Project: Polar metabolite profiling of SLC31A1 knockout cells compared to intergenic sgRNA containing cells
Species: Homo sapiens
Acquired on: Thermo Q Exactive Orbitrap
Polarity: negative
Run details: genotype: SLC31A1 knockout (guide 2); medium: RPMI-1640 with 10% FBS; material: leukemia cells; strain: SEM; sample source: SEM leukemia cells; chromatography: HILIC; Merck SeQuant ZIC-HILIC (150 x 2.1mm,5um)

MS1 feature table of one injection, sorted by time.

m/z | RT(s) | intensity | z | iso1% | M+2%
121.029 | 187 | 1.3e6 | - | - | -
254.067 | 187 | 6.9e5 | - | - | -
165.988 | 187 | 2.2e5 | - | - | -
491.883 | 188 | 4.0e5 | - | - | -
192.067 | 188 | 2.1e5 | - | - | -
148.989 | 189 | 8.1e5 | - | - | -
492.876 | 189 | 5.1e5 | - | - | -
170.001 | 189 | 3.7e5 | - | - | -
366.970 | 189 | 3.2e5 | - | - | -
371.017 | 189 | 2.2e5 | - | - | -
121.998 | 189 | 2.1e5 | - | - | -
442.932 | 189 | 1.1e5 | - | - | -
353.049 | 190 | 6.6e5 | - | - | -
448.979 | 190 | 5.1e5 | - | - | -
96.977 | 190 | 2.2e5 | - | - | -
166.014 | 190 | 1.8e5 | - | - | -
450.963 | 190 | 1.3e5 | - | - | -
148.946 | 191 | 4.2e5 | - | - | -
165.988 | 191 | 1.9e5 | - | - | -
198.041 | 191 | 1.3e5 | - | - | -
499.924 | 191 | 9.7e4 | - | - | -
122.002 | 193 | 1.2e6 | - | - | -
121.983 | 193 | 6.8e5 | - | - | -
446.945 | 193 | 3.2e5 | - | - | -
170.991 | 193 | 2.3e5 | - | - | -
186.031 | 193 | 1.4e5 | - | - | -
83.014 | 194 | 9.2e5 | - | - | -
259.046 | 194 | 2.5e5 | - | - | -
450.973 | 194 | 2.2e5 | - | - | -
164.996 | 194 | 2.0e5 | - | - | -
447.221 | 194 | 1.7e5 | - | - | -
150.987 | 194 | 1.6e5 | - | - | -
179.016 | 194 | 1.6e5 | - | - | -
285.025 | 194 | 1.1e5 | - | - | -
179.976 | 195 | 4.0e5 | - | - | -
196.007 | 195 | 3.0e5 | - | - | -
141.019 | 195 | 2.1e5 | - | - | -
199.982 | 195 | 1.6e5 | - | - | -
287.041 | 196 | 2.5e5 | - | - | -
154.015 | 196 | 2.3e5 | - | - | -
169.984 | 196 | 2.1e5 | - | - | -
136.990 | 196 | 1.9e5 | - | - | -
171.103 | 196 | 1.5e5 | - | - | -
236.105 | 196 | 1.4e5 | - | - | -
151.001 | 197 | 3.3e5 | - | - | -
223.073 | 197 | 2.2e5 | - | - | -
522.853 | 197 | 2.0e5 | - | - | -
185.045 | 197 | 1.3e5 | - | - | -
179.003 | 198 | 6.0e5 | - | - | -
171.030 | 198 | 2.5e5 | - | - | -
165.988 | 198 | 2.2e5 | - | - | -
90.022 | 198 | 2.0e5 | - | - | -
121.998 | 198 | 1.9e5 | - | - | -
128.035 | 198 | 1.7e5 | - | - | -
257.981 | 200 | 8.7e5 | - | - | -
148.988 | 200 | 8.5e5 | - | - | -
180.984 | 200 | 1.7e5 | - | - | -
119.025 | 200 | 1.6e5 | - | - | -
413.029 | 200 | 1.2e5 | - | - | -
257.030 | 201 | 3.2e5 | - | - | -
274.002 | 201 | 2.8e5 | - | - | -
396.960 | 201 | 2.4e5 | - | - | -
704.884 | 201 | 2.2e5 | - | - | -
166.999 | 201 | 2.1e5 | - | - | -
726.865 | 201 | 2.0e5 | - | - | -
151.040 | 201 | 1.9e5 | - | - | -
223.024 | 201 | 1.8e5 | - | - | -
458.942 | 202 | 4.3e5 | - | - | -
458.936 | 202 | 3.2e5 | - | - | -
204.981 | 202 | 2.5e5 | - | - | -
200.997 | 202 | 1.7e5 | - | - | -
143.071 | 202 | 1.3e5 | - | - | -
239.140 | 202 | 1.2e5 | - | - | -
222.896 | 203 | 1.6e5 | - | - | -
303.974 | 203 | 1.4e5 | - | - | -
311.169 | 203 | 1.1e5 | - | - | -
392.986 | 204 | 7.9e5 | - | - | -
918.831 | 204 | 6.5e5 | 1 | 37 | 35
166.993 | 204 | 1.4e5 | - | - | -
117.022 | 204 | 1.3e5 | - | - | -
324.937 | 204 | 1.1e5 | - | - | -
153.975 | 204 | 1.1e5 | - | - | -
223.069 | 205 | 2.4e5 | - | - | -
170.009 | 205 | 1.8e5 | - | - | -
179.019 | 205 | 1.7e5 | - | - | -
584.908 | 206 | 1.3e6 | 1 | 23 | 22
133.017 | 206 | 4.9e5 | - | - | -
169.000 | 206 | 4.3e5 | - | - | -
348.981 | 206 | 4.2e5 | - | - | -
480.891 | 206 | 3.4e5 | - | - | -
89.024 | 206 | 3.1e5 | - | - | -
168.030 | 206 | 2.7e5 | - | - | -
463.903 | 206 | 2.0e5 | - | - | -
274.984 | 206 | 1.7e5 | - | - | -
227.202 | 206 | 1.6e5 | - | - | -
399.955 | 206 | 1.4e5 | - | - | -
142.963 | 208 | 1.4e6 | - | - | -
379.007 | 208 | 7.9e5 | - | - | -
135.002 | 208 | 6.7e5 | - | - | -
180.999 | 208 | 4.8e5 | - | - | -
150.999 | 208 | 3.6e5 | - | - | -
146.007 | 208 | 1.5e5 | - | - | -
96.960 | 209 | 3.0e5 | - | - | -
242.982 | 209 | 1.8e5 | - | - | -
193.079 | 209 | 1.8e5 | - | - | -
552.934 | 210 | 1.0e6 | 1 | 27 | 17
319.969 | 210 | 3.3e5 | - | - | -
169.984 | 210 | 2.3e5 | - | - | -
889.860 | 210 | 2.2e5 | - | - | -
109.041 | 210 | 2.0e5 | - | - | -
117.019 | 210 | 1.9e5 | - | - | -
178.926 | 211 | 5.7e5 | - | - | -
147.986 | 211 | 3.1e5 | - | - | -
138.002 | 212 | 1.8e5 | - | - | -
365.975 | 213 | 1.4e6 | - | - | -
116.014 | 213 | 3.7e5 | - | - | -
135.971 | 213 | 3.7e5 | - | - | -
173.018 | 213 | 3.6e5 | - | - | -
427.164 | 213 | 3.1e5 | - | - | -
121.998 | 213 | 2.5e5 | - | - | -
129.092 | 213 | 1.6e5 | - | - | -
307.961 | 213 | 1.5e5 | - | - | -
178.929 | 215 | 6.9e5 | - | - | -
80.965 | 215 | 5.2e5 | - | - | -
148.947 | 215 | 4.5e5 | - | - | -
78.011 | 215 | 3.0e5 | - | - | -
150.998 | 215 | 2.9e5 | - | - | -
154.966 | 215 | 2.4e5 | - | - | -
106.995 | 215 | 1.7e5 | - | - | -
154.015 | 215 | 1.5e5 | - | - | -
130.017 | 216 | 5.5e5 | - | - | -
151.001 | 216 | 4.0e5 | - | - | -
138.022 | 216 | 2.1e5 | - | - | -
199.170 | 216 | 2.1e5 | - | - | -
94.990 | 216 | 1.9e5 | - | - | -
404.930 | 216 | 1.8e5 | - | - | -
95.980 | 217 | 4.1e5 | - | - | -
94.995 | 217 | 2.9e5 | - | - | -
180.991 | 217 | 1.5e5 | - | - | -
886.859 | 219 | 1.5e6 | 1 | 43 | 52
448.919 | 219 | 4.3e5 | - | - | -
370.930 | 219 | 3.6e5 | - | - | -
222.014 | 219 | 3.2e5 | - | - | -
170.991 | 219 | 2.5e5 | - | - | -
195.012 | 219 | 2.5e5 | - | - | -
87.045 | 219 | 2.5e5 | - | - | -
322.980 | 219 | 1.7e5 | - | - | -
168.966 | 220 | 7.4e5 | - | - | -
462.899 | 220 | 7.2e5 | - | - | -
179.056 | 220 | 6.1e5 | - | - | -
877.872 | 220 | 4.3e5 | - | - | -
140.989 | 220 | 3.9e5 | - | - | -
153.959 | 220 | 2.0e5 | - | - | -
113.960 | 221 | 6.6e5 | - | - | -
149.043 | 221 | 4.1e5 | - | - | -
400.949 | 221 | 3.6e5 | - | - | -
190.970 | 221 | 3.3e5 | - | - | -
139.994 | 221 | 3.2e5 | - | - | -
162.993 | 223 | 6.3e5 | - | - | -
414.919 | 223 | 4.2e5 | - | - | -
105.022 | 223 | 3.6e5 | - | - | -
608.888 | 223 | 3.3e5 | - | - | -
106.995 | 223 | 2.9e5 | - | - | -
137.982 | 223 | 2.4e5 | - | - | -
184.894 | 223 | 1.7e5 | - | - | -
149.994 | 224 | 9.7e5 | - | - | -
426.889 | 224 | 5.9e5 | - | - | -
96.977 | 224 | 3.5e5 | - | - | -
78.011 | 224 | 3.1e5 | - | - | -
122.025 | 224 | 2.9e5 | - | - | -
155.992 | 225 | 7.5e5 | - | - | -
151.998 | 225 | 6.2e5 | - | - | -
126.990 | 225 | 4.5e5 | - | - | -
101.024 | 225 | 3.7e5 | - | - | -
296.956 | 225 | 3.0e5 | - | - | -
77.026 | 225 | 2.6e5 | - | - | -
171.996 | 225 | 2.6e5 | - | - | -
81.988 | 225 | 2.6e5 | - | - | -
216.933 | 226 | 6.0e5 | - | - | -
878.866 | 226 | 3.7e5 | - | - | -
199.960 | 226 | 3.3e5 | - | - | -
491.883 | 226 | 2.7e5 | - | - | -
876.869 | 227 | 1.2e6 | - | - | -
153.988 | 227 | 6.2e5 | - | - | -
260.923 | 227 | 5.8e5 | - | - | -
127.968 | 227 | 4.9e5 | - | - | -
184.970 | 227 | 4.8e5 | - | - | -
154.981 | 227 | 4.4e5 | - | - | -
94.990 | 227 | 4.4e5 | - | - | -
221.022 | 227 | 4.4e5 | - | - | -
427.185 | 227 | 4.3e5 | - | - | -
99.009 | 227 | 2.5e5 | - | - | -
141.955 | 228 | 1.1e6 | - | - | -
342.949 | 228 | 3.4e5 | - | - | -
427.168 | 230 | 1.4e6 | - | - | -
106.736 | 230 | 1.2e6 | - | - | -
185.960 | 230 | 1.1e6 | - | - | -
857.888 | 230 | 8.9e5 | 1 | 54 | -
526.861 | 230 | 7.2e5 | - | - | -
335.947 | 230 | 4.7e5 | - | - | -
179.976 | 230 | 4.1e5 | - | - | -
220.179 | 230 | 3.1e5 | - | - | -
178.984 | 231 | 1.2e6 | - | - | -
82.983 | 231 | 3.6e5 | - | - | -
263.954 | 231 | 3.5e5 | - | - | -
95.991 | 231 | 3.2e5 | - | - | -
152.938 | 231 | 2.6e5 | - | - | -
153.988 | 232 | 9.7e5 | - | - | -
844.898 | 232 | 8.2e5 | - | - | -
212.965 | 232 | 5.4e5 | - | - | -
167.958 | 232 | 4.6e5 | - | - | -
108.995 | 232 | 4.1e5 | - | - | -
230.962 | 232 | 3.8e5 | - | - | -
155.988 | 232 | 3.7e5 | - | - | -
138.990 | 232 | 3.4e5 | - | - | -
139.981 | 232 | 3.3e5 | - | - | -
153.039 | 232 | 2.4e5 | - | - | -
426.698 | 233 | 1.2e6 | - | - | -
431.932 | 233 | 6.8e5 | - | - | -
183.953 | 233 | 3.1e5 | - | - | -
184.894 | 233 | 3.0e5 | - | - | -
430.940 | 234 | 1.0e6 | - | - | -
181.991 | 234 | 9.9e5 | - | - | -
143.966 | 234 | 7.6e5 | - | - | -
76.970 | 234 | 7.5e5 | - | - | -
106.995 | 234 | 5.9e5 | - | - | -
178.927 | 234 | 5.8e5 | - | - | -
184.952 | 234 | 4.9e5 | - | - | -
187.948 | 234 | 4.8e5 | - | - | -
83.991 | 234 | 3.4e5 | - | - | -
182.009 | 235 | 1.4e6 | - | - | -
84.975 | 235 | 6.4e5 | - | - | -
98.991 | 235 | 3.7e5 | - | - | -
302.966 | 236 | 9.4e5 | - | - | -
169.008 | 236 | 8.0e5 | - | - | -
143.958 | 236 | 6.3e5 | - | - | -
140.989 | 236 | 6.3e5 | - | - | -
109.987 | 236 | 4.9e5 | - | - | -
91.437 | 238 | 5.0e5 | - | - | -
170.980 | 238 | 4.9e5 | - | - | -
340.963 | 238 | 4.5e5 | - | - | -
153.988 | 239 | 9.9e5 | - | - | -
426.710 | 239 | 7.8e5 | - | - | -
96.999 | 239 | 7.4e5 | - | - | -
230.947 | 240 | 1.5e6 | - | - | -
94.996 | 240 | 1.2e6 | - | - | -
139.963 | 240 | 9.9e5 | - | - | -
97.983 | 240 | 7.5e5 | - | - | -
308.959 | 240 | 7.4e5 | - | - | -
136.990 | 240 | 6.6e5 | - | - | -
293.952 | 240 | 6.3e5 | - | - | -
81.976 | 240 | 4.4e5 | - | - | -
825.913 | 242 | 1.4e6 | - | - | -
295.964 | 242 | 9.3e5 | - | - | -
187.960 | 242 | 7.7e5 | - | - | -
149.994 | 242 | 6.2e5 | - | - | -
294.969 | 242 | 5.5e5 | - | - | -
155.963 | 243 | 1.0e6 | - | - | -
620.953 | 243 | 7.2e5 | - | - | -
341.956 | 243 | 7.1e5 | - | - | -
111.986 | 246 | 1.1e6 | - | - | -
113.960 | 246 | 9.8e5 | - | - | -
310.977 | 246 | 6.9e5 | - | - | -
108.975 | 247 | 8.7e5 | - | - | -
140.051 | 248 | 7.0e5 | - | - | -
258.990 | 249 | 1.4e6 | - | - | -
154.993 | 249 | 1.1e6 | - | - | -
394.884 | 249 | 9.6e5 | - | - | -
156.996 | 249 | 8.8e5 | - | - | -
244.007 | 249 | 8.3e5 | - | - | -
108.003 | 249 | 8.1e5 | - | - | -
178.996 | 250 | 1.5e6 | - | - | -
345.001 | 250 | 8.8e5 | - | - | -
144.959 | 251 | 9.7e5 | - | - | -
151.993 | 254 | 1.1e6 | - | - | -
219.982 | 254 | 9.7e5 | - | - | -
170.992 | 255 | 1.1e6 | - | - | -
230.995 | 255 | 1.0e6 | - | - | -
167.988 | 256 | 1.0e6 | - | - | -
353.974 | 257 | 9.6e5 | - | - | -
307.127 | 258 | 1.5e6 | - | - | -
202.013 | 258 | 9.8e5 | - | - | -
198.014 | 259 | 1.5e6 | - | - | -
154.981 | 262 | 1.2e6 | - | - | -
217.982 | 263 | 1.4e6 | - | - | -
154.048 | 264 | 1.5e6 | - | - | -
395.045 | 266 | 1.5e6 | - | - | -
197.980 | 266 | 1.3e6 | - | - | -
167.988 | 266 | 1.1e6 | - | - | -
262.982 | 269 | 1.6e6 | - | - | -
141.985 | 269 | 1.2e6 | - | - | -
305.978 | 272 | 1.4e6 | - | - | -
195.003 | 276 | 1.2e6 | - | - | -
154.047 | 286 | 1.6e6 | - | - | -
109.983 | 293 | 1.4e6 | - | - | -
172.019 | 317 | 1.5e6 | - | - | -
167.988 | 327 | 1.2e6 | - | - | -
395.762 | 327 | 8.5e5 | - | - | -
154.981 | 328 | 1.5e6 | - | - | -
157.012 | 328 | 8.1e5 | - | - | -
245.971 | 330 | 7.1e5 | - | - | -
84.444 | 330 | 5.0e5 | - | - | -
149.997 | 332 | 7.6e5 | - | - | -
179.995 | 333 | 6.3e5 | - | - | -
169.988 | 335 | 6.2e5 | - | - | -
152.985 | 338 | 1.2e6 | - | - | -
245.030 | 338 | 5.4e5 | - | - | -
472.943 | 338 | 4.9e5 | - | - | -
198.986 | 338 | 4.4e5 | - | - | -
292.965 | 338 | 3.6e5 | - | - | -
395.050 | 339 | 8.1e5 | - | - | -
261.973 | 339 | 7.0e5 | - | - | -
155.976 | 339 | 5.3e5 | - | - | -
237.124 | 339 | 3.7e5 | - | - | -
188.984 | 341 | 4.4e5 | - | - | -
108.003 | 342 | 6.9e5 | - | - | -
213.040 | 342 | 4.4e5 | - | - | -
212.017 | 343 | 4.7e5 | - | - | -
151.040 | 343 | 4.1e5 | - | - | -
106.996 | 345 | 1.3e6 | - | - | -
394.885 | 345 | 7.7e5 | - | - | -
258.093 | 346 | 1.4e6 | - | - | -
427.940 | 346 | 9.8e5 | - | - | -
164.018 | 346 | 6.9e5 | - | - | -
232.993 | 346 | 6.6e5 | - | - | -
126.968 | 346 | 5.9e5 | - | - | -
184.023 | 346 | 5.7e5 | - | - | -
153.946 | 346 | 5.7e5 | - | - | -
395.037 | 346 | 5.5e5 | - | - | -
261.989 | 346 | 5.1e5 | - | - | -
205.974 | 346 | 4.9e5 | - | - | -
207.982 | 346 | 4.8e5 | - | - | -
395.760 | 346 | 4.8e5 | - | - | -
234.969 | 346 | 3.2e5 | - | - | -
154.050 | 346 | 3.0e5 | - | - | -
76.970 | 347 | 7.4e5 | - | - | -
380.985 | 348 | 8.4e5 | - | - | -
366.971 | 349 | 5.5e5 | - | - | -
641.946 | 349 | 5.1e5 | - | - | -
232.986 | 350 | 3.5e5 | - | - | -
258.088 | 351 | 6.4e5 | - | - | -
307.125 | 351 | 4.5e5 | - | - | -
273.999 | 351 | 4.0e5 | - | - | -
171.139 | 351 | 2.6e5 | - | - | -
106.996 | 354 | 1.4e6 | - | - | -
87.997 | 354 | 1.3e6 | - | - | -
136.994 | 354 | 5.6e5 | - | - | -
163.113 | 354 | 3.3e5 | - | - | -
494.889 | 355 | 8.1e5 | - | - | -
277.943 | 355 | 7.4e5 | - | - | -
428.932 | 355 | 7.1e5 | - | - | -
410.960 | 355 | 6.7e5 | - | - | -
290.991 | 355 | 5.3e5 | - | - | -
307.131 | 355 | 4.5e5 | - | - | -
95.980 | 355 | 4.1e5 | - | - | -
234.985 | 355 | 3.7e5 | - | - | -
352.981 | 356 | 4.3e5 | - | - | -
174.984 | 356 | 4.1e5 | - | - | -
170.992 | 356 | 2.2e5 | - | - | -
88.107 | 357 | 4.2e5 | - | - | -
169.988 | 357 | 4.2e5 | - | - | -
139.985 | 357 | 3.7e5 | - | - | -
626.954 | 358 | 4.9e5 | - | - | -
123.986 | 358 | 3.4e5 | - | - | -
395.045 | 360 | 6.2e5 | - | - | -
237.124 | 360 | 5.5e5 | - | - | -
124.994 | 361 | 1.0e6 | - | - | -
169.008 | 361 | 3.5e5 | - | - | -
814.921 | 362 | 6.9e5 | - | - | -
472.943 | 362 | 4.5e5 | - | - | -
188.984 | 362 | 3.9e5 | - | - | -
94.996 | 362 | 3.4e5 | - | - | -
323.982 | 362 | 3.2e5 | - | - | -
322.980 | 363 | 2.8e5 | - | - | -
154.048 | 363 | 2.7e5 | - | - | -
89.026 | 363 | 2.5e5 | - | - | -
139.994 | 365 | 2.3e5 | - | - | -
147.020 | 365 | 2.2e5 | - | - | -
87.997 | 366 | 9.5e5 | - | - | -
165.019 | 366 | 3.1e5 | - | - | -
395.022 | 368 | 5.3e5 | - | - | -
187.042 | 368 | 3.1e5 | - | - | -
106.996 | 369 | 1.1e6 | - | - | -
394.744 | 369 | 8.1e5 | - | - | -
88.107 | 369 | 3.5e5 | - | - | -
150.002 | 369 | 2.8e5 | - | - | -
257.868 | 369 | 2.2e5 | - | - | -
99.242 | 369 | 1.8e5 | - | - | -
152.985 | 370 | 7.6e5 | - | - | -
774.948 | 370 | 4.2e5 | - | - | -
84.332 | 370 | 2.5e5 | - | - | -
124.987 | 370 | 2.4e5 | - | - | -
198.041 | 370 | 2.3e5 | - | - | -
395.187 | 371 | 8.0e5 | - | - | -
200.997 | 371 | 2.8e5 | - | - | -
153.993 | 372 | 4.8e5 | - | - | -
395.168 | 373 | 1.3e6 | 1 | 22 | -
395.989 | 373 | 6.6e5 | - | - | -
135.971 | 373 | 3.2e5 | - | - | -
96.977 | 373 | 2.8e5 | - | - | -
